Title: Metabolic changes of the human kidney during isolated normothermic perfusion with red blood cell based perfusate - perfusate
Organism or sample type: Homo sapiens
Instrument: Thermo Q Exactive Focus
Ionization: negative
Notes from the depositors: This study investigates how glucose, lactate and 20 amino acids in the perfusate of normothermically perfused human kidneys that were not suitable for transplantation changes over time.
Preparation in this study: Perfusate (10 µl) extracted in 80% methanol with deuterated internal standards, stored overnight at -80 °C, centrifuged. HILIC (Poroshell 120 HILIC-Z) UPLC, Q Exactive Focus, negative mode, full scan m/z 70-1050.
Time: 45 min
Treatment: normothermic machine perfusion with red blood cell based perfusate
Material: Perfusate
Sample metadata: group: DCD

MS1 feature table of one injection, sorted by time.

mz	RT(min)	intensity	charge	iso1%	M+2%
338.760	0.31	2.4e5	-	-	-
661.611	0.31	2.4e5	-	-	-
259.864	0.31	2.2e5	-	-	-
338.837	0.31	2.2e5	-	-	-
438.686	0.31	1.9e5	-	-	-
799.398	0.31	1.8e5	-	-	-
119.932	0.31	1.7e5	-	-	-
81.046	0.31	1.6e5	-	-	-
360.785	0.31	1.5e5	-	-	-
800.397	0.31	1.5e5	1	61	-
198.931	0.31	1.4e5	-	-	-
257.846	0.31	1.3e5	-	-	-
559.691	0.31	1.3e5	-	-	-
317.850	0.31	1.2e5	-	-	-
563.686	0.31	1.2e5	-	-	-
116.902	0.31	1.1e5	-	-	-
219.858	0.31	1.1e5	-	-	-
659.616	0.31	1.1e5	-	-	-
258.864	0.31	1.0e5	-	-	-
100.933	0.31	1.0e5	-	-	-
597.556	0.31	1.0e5	-	-	-
614.558	0.31	9.9e4	-	-	-
560.594	0.31	9.6e4	-	-	-
463.669	0.31	9.0e4	-	-	-
412.715	0.31	9.0e4	-	-	-
458.669	0.31	9.0e4	-	-	-
88.004	0.31	8.7e4	-	-	-
562.594	0.31	7.8e4	-	-	-
233.825	0.31	7.6e4	-	-	-
155.046	0.31	6.4e4	-	-	-
662.518	0.31	5.6e4	-	-	-
149.944	0.31	5.4e4	-	-	-
191.107	0.31	5.0e4	-	-	-
346.992	0.31	4.7e4	-	-	-
103.003	0.31	4.6e4	-	-	-
319.776	0.32	2.7e5	-	-	-
600.551	0.32	2.1e5	1	55	-
312.790	0.32	1.3e5	-	-	-
697.479	0.32	1.3e5	-	-	-
698.480	0.32	1.2e5	-	-	-
160.954	0.32	9.1e4	-	-	-
538.611	0.32	8.2e4	-	-	-
209.129	0.32	6.0e4	-	-	-
137.035	0.32	3.3e4	-	-	-
334.744	0.32	2.2e5	1	31	34
172.088	0.32	1.3e5	-	-	-
189.139	0.32	1.2e5	-	-	-
74.033	0.32	6.8e4	-	-	-
194.093	0.32	6.6e4	-	-	-
118.004	0.32	5.7e4	-	-	-
140.009	0.32	4.6e4	-	-	-
221.104	0.33	2.3e5	-	-	-
219.175	0.33	2.1e5	-	-	-
148.096	0.33	1.2e5	-	-	-
238.815	0.33	9.6e4	-	-	-
339.760	0.33	9.5e4	-	-	-
138.910	0.33	7.8e4	-	-	-
392.761	0.33	7.6e4	-	-	-
180.078	0.33	6.8e4	-	-	-
367.357	0.33	4.2e4	-	-	-
173.082	0.33	3.5e4	-	-	-
156.103	0.33	3.2e4	-	-	-
158.956	0.33	1.0e5	-	-	-
96.986	0.33	9.2e4	-	-	-
439.686	0.33	7.6e4	-	-	-
315.254	0.33	5.6e4	-	-	-
112.001	0.33	3.3e4	-	-	-
178.903	0.33	3.2e4	-	-	-
520.678	0.34	3.5e4	-	-	-
153.992	0.34	3.1e4	-	-	-
281.983	0.34	3.0e4	-	-	-
210.088	0.35	1.9e5	-	-	-
235.120	0.35	7.2e4	-	-	-
163.008	0.35	4.2e4	-	-	-
122.024	0.35	3.9e4	-	-	-
156.921	0.36	1.5e5	-	-	-
175.124	0.36	7.7e4	-	-	-
416.815	0.36	7.6e4	-	-	-
396.754	0.36	6.8e4	-	-	-
292.836	0.36	2.0e5	-	-	-
161.935	0.36	1.7e5	-	-	-
76.970	0.36	7.1e4	-	-	-
162.931	0.36	5.6e4	-	-	-
215.074	0.36	3.6e4	-	-	-
173.957	0.36	3.1e4	-	-	-
224.104	0.36	3.0e4	-	-	-
297.828	0.37	3.3e4	-	-	-
296.828	0.38	1.7e5	-	-	-
210.125	0.38	3.1e4	-	-	-
125.900	0.39	4.8e4	-	-	-
142.996	0.39	3.2e4	-	-	-
192.077	0.39	4.4e4	-	-	-
152.035	0.40	1.6e5	-	-	-
96.986	0.40	7.4e4	-	-	-
174.887	0.40	4.7e4	-	-	-
334.797	0.40	8.5e4	-	-	-
221.874	0.40	6.4e4	-	-	-
223.872	0.40	4.3e4	-	-	-
316.890	0.41	1.5e5	1	26	-
394.867	0.41	8.1e4	1	30	-
264.944	0.44	3.3e4	-	-	-
87.045	0.46	2.6e5	-	-	-
196.853	0.46	5.7e4	-	-	-
101.061	0.47	2.3e5	-	-	-
143.915	0.47	4.6e4	-	-	-
151.043	0.48	4.4e4	-	-	-
315.893	0.48	4.0e4	-	-	-
95.980	0.48	8.2e4	-	-	-
157.006	0.48	5.0e4	-	-	-
237.871	0.49	9.2e4	-	-	-
194.856	0.50	6.1e4	-	-	-
239.871	0.53	5.3e4	-	-	-
125.900	0.53	3.5e4	-	-	-
236.870	0.54	5.1e4	-	-	-
125.900	0.59	2.9e4	-	-	-
240.871	0.61	1.3e5	-	-	-
196.903	0.61	1.1e5	-	-	-
234.872	0.61	7.8e4	-	-	-
96.977	0.64	5.3e4	-	-	-
98.967	0.67	4.4e4	-	-	-
272.883	0.72	5.5e4	-	-	-
83.033	0.76	1.1e5	-	-	-
96.986	0.77	8.5e4	-	-	-
172.958	0.78	2.7e5	-	-	-
192.911	0.78	1.4e5	-	-	-
276.931	0.78	4.5e4	-	-	-
125.900	0.78	3.2e4	-	-	-
371.055	0.79	3.9e4	1	31	-
100.985	0.80	5.5e4	-	-	-
344.037	0.80	3.4e4	-	-	-
235.953	0.82	2.9e4	-	-	-
134.973	0.83	8.8e4	-	-	-
178.963	0.84	3.1e4	-	-	-
217.878	0.92	3.7e4	-	-	-
157.976	0.95	3.6e4	-	-	-
101.981	0.97	5.2e4	-	-	-
433.140	1.03	4.1e4	1	26	-
190.859	1.04	4.3e4	-	-	-
194.939	1.04	3.1e4	-	-	-
200.020	1.05	6.1e4	-	-	-
421.226	1.07	9.1e4	1	21	-
321.210	1.08	1.2e5	1	16	-
217.976	1.08	4.4e4	-	-	-
349.241	1.08	3.3e4	-	-	-
174.004	1.09	3.4e4	-	-	-
279.163	1.10	1.3e5	1	13	-
204.981	1.10	7.4e4	-	-	-
337.205	1.10	5.3e4	-	-	-
315.974	1.10	3.4e4	-	-	-
309.174	1.11	1.8e5	1	16	-
350.124	1.11	2.9e4	-	-	-
188.986	1.13	1.7e5	-	-	-
176.983	1.13	1.1e5	-	-	-
206.929	1.13	9.4e4	-	-	-
353.199	1.13	9.3e4	1	22	-
208.926	1.13	5.6e4	-	-	-
410.161	1.14	3.1e4	-	-	-
245.894	1.14	1.8e5	-	-	-
140.986	1.14	6.1e4	-	-	-
397.226	1.14	5.2e4	-	-	-
183.005	1.14	4.8e4	-	-	-
425.109	1.14	3.7e4	-	-	-
183.011	1.14	3.0e4	-	-	-
156.912	1.14	2.9e4	-	-	-
134.865	1.15	2.5e5	-	-	-
96.986	1.15	8.8e4	-	-	-
136.863	1.15	8.1e4	-	-	-
411.093	1.15	4.0e4	-	-	-
172.991	1.16	1.2e5	-	-	-
182.009	1.16	8.6e4	-	-	-
367.158	1.19	4.2e4	-	-	-
323.168	1.19	3.5e4	-	-	-
369.174	1.19	5.5e4	-	-	-
92.034	1.19	4.6e4	-	-	-
315.136	1.19	3.4e4	-	-	-
309.153	1.19	3.1e4	-	-	-
179.918	1.21	7.3e4	-	-	-
178.880	1.21	7.2e4	-	-	-
181.916	1.21	3.1e4	-	-	-
157.872	1.21	1.5e5	-	-	-
146.908	1.21	4.8e4	-	-	-
159.869	1.21	3.4e4	-	-	-
695.310	1.23	2.0e5	1	38	8
214.047	1.24	4.1e4	-	-	-
215.122	1.24	3.6e4	-	-	-
241.144	1.25	3.6e4	-	-	-
99.006	1.25	1.1e5	-	-	-
91.022	1.25	8.3e4	-	-	-
96.986	1.25	7.7e4	-	-	-
341.178	1.27	3.5e4	-	-	-
388.155	1.28	3.8e4	-	-	-
367.212	1.28	9.6e4	-	-	-
357.067	1.28	5.5e4	-	-	-
368.081	1.28	4.1e4	-	-	-
265.181	1.28	3.8e4	-	-	-
327.163	1.30	5.6e4	-	-	-
91.022	1.30	1.7e5	-	-	-
253.075	1.31	3.3e4	-	-	-
452.072	1.31	5.4e4	-	-	-
243.053	1.32	3.2e4	-	-	-
285.064	1.33	6.6e4	-	-	-
285.207	1.33	2.0e5	1	18	-
255.117	1.33	5.1e4	-	-	-
259.028	1.34	1.9e5	1	11	-
141.011	1.34	1.7e5	-	-	-
179.071	1.34	1.1e5	-	-	-
152.986	1.34	4.4e4	-	-	-
259.936	1.34	3.0e4	-	-	-
117.019	1.34	2.9e4	-	-	-
165.979	1.35	3.0e4	-	-	-
153.103	1.37	1.1e5	-	-	-
213.124	1.37	6.6e4	-	-	-
225.069	1.39	1.6e5	-	-	-
179.918	1.39	4.5e4	-	-	-
96.986	1.40	8.8e4	-	-	-
445.199	1.41	3.5e4	-	-	-
250.053	1.41	3.1e4	-	-	-
331.263	1.41	7.8e4	-	-	-
227.058	1.42	1.1e5	-	-	-
207.012	1.42	3.3e4	-	-	-
329.248	1.42	1.7e5	-	-	-
211.046	1.42	9.9e4	-	-	-
397.351	1.43	1.6e5	-	-	-
340.997	1.43	3.4e4	-	-	-
388.155	1.43	3.1e4	-	-	-
306.251	1.44	9.0e4	-	-	-
242.176	1.44	1.5e5	-	-	-
130.957	1.44	3.8e4	-	-	-
365.230	1.45	7.1e4	-	-	-
381.373	1.45	5.8e4	-	-	-
165.979	1.45	3.6e4	-	-	-
431.087	1.45	2.4e5	1	36	-
359.047	1.45	1.7e5	-	-	-
126.905	1.45	1.2e5	-	-	-
297.279	1.45	9.1e4	-	-	-
450.092	1.45	5.8e4	-	-	-
524.111	1.45	4.8e4	-	-	-
156.012	1.45	4.4e4	-	-	-
287.043	1.45	3.2e4	-	-	-
144.111	1.45	3.0e4	-	-	-
91.022	1.46	2.1e5	-	-	-
389.290	1.46	1.5e5	-	-	-
167.836	1.46	1.1e5	-	-	-
302.220	1.46	9.6e4	-	-	-
521.314	1.46	8.5e4	-	-	-
380.255	1.46	7.9e4	-	-	-
312.298	1.46	7.5e4	-	-	-
337.310	1.46	7.1e4	-	-	-
116.010	1.46	6.8e4	-	-	-
417.321	1.46	6.6e4	-	-	-
143.008	1.46	6.5e4	-	-	-
447.081	1.46	5.6e4	-	-	-
452.071	1.46	5.6e4	-	-	-
445.138	1.46	5.2e4	-	-	-
395.389	1.46	4.1e4	-	-	-
213.114	1.46	3.2e4	-	-	-
343.265	1.46	2.3e5	1	23	-
246.074	1.46	1.6e5	-	-	-
397.368	1.46	9.1e4	-	-	-
319.151	1.46	8.2e4	-	-	-
257.939	1.46	8.2e4	-	-	-
316.057	1.46	8.2e4	-	-	-
399.219	1.46	6.3e4	-	-	-
344.244	1.46	6.1e4	-	-	-
391.072	1.46	5.7e4	-	-	-
243.053	1.46	4.4e4	-	-	-
329.269	1.47	2.0e5	-	-	-
233.154	1.47	1.7e5	-	-	-
257.096	1.47	1.6e5	-	-	-
169.834	1.47	1.3e5	-	-	-
172.991	1.47	1.1e5	-	-	-
211.134	1.47	1.0e5	-	-	-
215.138	1.47	5.4e4	-	-	-
225.571	1.47	4.3e4	-	-	-
339.326	1.47	4.3e4	-	-	-
163.840	1.47	3.9e4	-	-	-
375.220	1.47	2.7e5	-	-	-
307.263	1.47	2.3e5	-	-	-
232.000	1.47	2.1e5	-	-	-
188.986	1.47	1.6e5	-	-	-
226.060	1.47	1.5e5	-	-	-
341.249	1.47	1.1e5	-	-	-
381.173	1.47	9.9e4	-	-	-
119.947	1.47	9.2e4	-	-	-
383.189	1.47	9.1e4	-	-	-
152.043	1.47	8.9e4	-	-	-
206.929	1.47	8.9e4	-	-	-
301.059	1.47	8.7e4	-	-	-
362.005	1.47	8.5e4	-	-	-
305.175	1.47	8.1e4	-	-	-
282.994	1.47	5.8e4	-	-	-
433.102	1.47	5.2e4	-	-	-
360.046	1.47	4.7e4	-	-	-
301.022	1.48	2.6e5	-	-	-
539.504	1.48	2.3e5	1	57	-
318.228	1.48	2.2e5	-	-	-
286.202	1.48	2.1e5	-	-	-
445.084	1.48	2.1e5	1	43	-
91.022	1.48	2.1e5	-	-	-
563.504	1.48	2.0e5	1	52	-
535.472	1.48	2.0e5	1	38	-
565.520	1.48	1.9e5	1	36	-
295.264	1.48	1.6e5	-	-	-
378.239	1.48	1.6e5	-	-	-
339.253	1.48	1.3e5	-	-	-
447.296	1.48	1.3e5	-	-	-
349.204	1.48	1.3e5	-	-	-
561.488	1.48	1.3e5	-	-	-
145.077	1.48	1.3e5	-	-	-
232.992	1.48	1.2e5	-	-	-
242.038	1.48	1.0e5	-	-	-
119.061	1.48	9.3e4	-	-	-
454.051	1.48	9.2e4	-	-	-
411.383	1.48	9.0e4	-	-	-
567.534	1.48	8.8e4	-	-	-
495.299	1.48	8.6e4	-	-	-
317.224	1.48	8.4e4	-	-	-
144.045	1.48	7.9e4	-	-	-
207.139	1.48	7.6e4	-	-	-
431.032	1.48	7.5e4	-	-	-
164.091	1.48	7.3e4	-	-	-
181.035	1.48	7.2e4	-	-	-
357.936	1.48	7.1e4	-	-	-
463.094	1.48	5.9e4	-	-	-
182.009	1.48	5.6e4	-	-	-
188.010	1.48	5.2e4	-	-	-
118.004	1.48	5.2e4	-	-	-
367.246	1.48	4.5e4	-	-	-
421.280	1.48	2.7e5	-	-	-
298.046	1.48	2.6e5	-	-	-
389.076	1.48	2.5e5	1	33	-
387.096	1.48	2.0e5	1	34	-
363.251	1.48	1.6e5	-	-	-
380.032	1.48	1.6e5	-	-	-
216.880	1.48	1.5e5	-	-	-
138.019	1.48	1.4e5	-	-	-
169.050	1.48	1.4e5	-	-	-
195.139	1.48	1.3e5	-	-	-
357.012	1.48	1.1e5	-	-	-
279.614	1.48	1.1e5	-	-	-
449.311	1.48	1.0e5	-	-	-
325.238	1.48	9.9e4	-	-	-
358.992	1.48	9.7e4	-	-	-
243.036	1.48	9.3e4	-	-	-
562.490	1.48	9.0e4	-	-	-
324.051	1.48	8.2e4	-	-	-
559.471	1.48	8.1e4	-	-	-
317.036	1.48	8.0e4	-	-	-
358.241	1.48	7.9e4	-	-	-
521.082	1.48	7.7e4	-	-	-
568.333	1.48	7.7e4	-	-	-
449.043	1.48	6.7e4	-	-	-
197.030	1.48	6.7e4	-	-	-
204.981	1.48	6.1e4	-	-	-
536.626	1.49	2.7e5	1	36	-
509.604	1.49	2.1e5	-	-	-
301.005	1.49	2.1e5	-	-	-
317.053	1.49	2.0e5	-	-	-
375.023	1.49	1.6e5	1	36	-
509.457	1.49	1.6e5	-	-	-
420.418	1.49	1.6e5	-	-	-
538.642	1.49	1.5e5	-	-	-
534.610	1.49	1.4e5	-	-	-
249.186	1.49	1.4e5	-	-	-
349.352	1.49	1.3e5	-	-	-
125.060	1.49	1.1e5	-	-	-
433.011	1.49	1.1e5	-	-	-
365.267	1.49	1.1e5	-	-	-
542.317	1.49	1.1e5	-	-	-
251.201	1.49	1.1e5	-	-	-
178.880	1.49	9.5e4	-	-	-
150.009	1.49	8.1e4	-	-	-
137.024	1.49	8.1e4	-	-	-
316.999	1.49	7.7e4	-	-	-
160.914	1.49	7.7e4	-	-	-
338.999	1.49	7.0e4	-	-	-
361.234	1.49	6.7e4	-	-	-
397.331	1.49	6.3e4	-	-	-
507.029	1.49	6.3e4	-	-	-
508.742	1.50	1.8e5	-	-	-
182.045	1.50	1.8e5	-	-	-
287.081	1.50	1.6e5	-	-	-
425.363	1.50	1.2e5	-	-	-
221.154	1.50	1.1e5	-	-	-
173.081	1.50	9.3e4	-	-	-
312.379	1.50	8.9e4	-	-	-
155.071	1.50	8.4e4	-	-	-
154.063	1.50	5.0e4	-	-	-
226.006	1.50	2.4e5	-	-	-
243.196	1.50	2.4e5	-	-	-
539.431	1.50	2.2e5	1	35	-
201.149	1.50	2.2e5	-	-	-
309.171	1.50	2.1e5	-	-	-
197.154	1.50	2.1e5	-	-	-
145.050	1.50	2.0e5	-	-	-
248.080	1.50	1.8e5	-	-	-
295.227	1.50	1.8e5	-	-	-
537.415	1.50	1.7e5	-	-	-
226.181	1.50	1.5e5	-	-	-
236.105	1.50	1.4e5	-	-	-
